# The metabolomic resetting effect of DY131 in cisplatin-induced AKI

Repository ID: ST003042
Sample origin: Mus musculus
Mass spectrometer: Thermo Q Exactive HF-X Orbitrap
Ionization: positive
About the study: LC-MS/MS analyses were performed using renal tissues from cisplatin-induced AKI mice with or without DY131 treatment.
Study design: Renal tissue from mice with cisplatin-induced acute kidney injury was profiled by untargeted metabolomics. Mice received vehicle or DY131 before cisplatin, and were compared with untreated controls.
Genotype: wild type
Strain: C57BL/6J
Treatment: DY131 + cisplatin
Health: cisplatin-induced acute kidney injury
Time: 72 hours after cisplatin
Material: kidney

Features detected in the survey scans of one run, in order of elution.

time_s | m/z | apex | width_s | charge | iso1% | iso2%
269 | 658.7 | 3.9e4 | 8 | - | - | -
269 | 115.1 | 3.5e4 | 9 | - | - | -
269 | 234.2 | 2.5e4 | 16 | - | - | -
269 | 230.1 | 2.3e4 | 6 | - | - | -
270 | 664.7 | 1.3e5 | 11 | - | - | -
270 | 313.3 | 1.1e5 | 4 | - | - | -
270 | 988.1 | 9.6e4 | 11 | - | - | -
270 | 318.1 | 5.5e4 | 6 | - | - | -
270 | 541.3 | 4.9e4 | 4 | - | - | -
270 | 156.1 | 3.9e4 | 42 | - | - | -
270 | 186.1 | 3.1e4 | 27 | - | - | -
271 | 280.1 | 2.6e5 | 7 | - | - | -
271 | 498.3 | 2.3e5 | 5 | 1 | 20 | -
271 | 679.4 | 2.1e5 | 9 | - | - | -
271 | 679.7 | 1.3e5 | 12 | - | - | -
271 | 987.6 | 1.1e5 | 10 | 1 | 50 | -
271 | 1010.1 | 9.3e4 | 13 | - | - | -
271 | 302.1 | 9.3e4 | 9 | - | - | -
271 | 1009.6 | 9.0e4 | 11 | 1 | 61 | -
271 | 1031.6 | 8.9e4 | 9 | 1 | 62 | -
271 | 922.5 | 4.2e4 | 9 | - | - | -
271 | 688.4 | 3.1e4 | 7 | - | - | -
272 | 693.7 | 2.5e5 | 14 | - | - | -
272 | 679.1 | 2.4e5 | 9 | 1 | 24 | -
272 | 694.4 | 1.8e5 | 10 | - | - | -
272 | 603.3 | 1.2e5 | 4 | - | - | -
272 | 621.3 | 8.3e4 | 4 | - | - | -
272 | 688.1 | 5.3e4 | 6 | - | - | -
272 | 419.3 | 3.0e4 | 21 | - | - | -
272 | 260.0 | 2.5e4 | 15 | - | - | -
273 | 601.3 | 3.4e5 | 4 | 1 | 28 | -
273 | 708.8 | 3.2e5 | 12 | - | - | -
273 | 708.4 | 3.0e5 | 13 | 1 | 29 | -
273 | 694.1 | 2.4e5 | 12 | - | - | -
273 | 709.1 | 1.6e5 | 13 | - | - | -
273 | 104.1 | 1.6e5 | 8 | - | - | -
273 | 1032.1 | 9.3e4 | 10 | - | - | -
273 | 703.1 | 5.5e4 | 8 | - | - | -
273 | 183.1 | 4.5e4 | 17 | - | - | -
273 | 300.2 | 4.4e4 | 5 | - | - | -
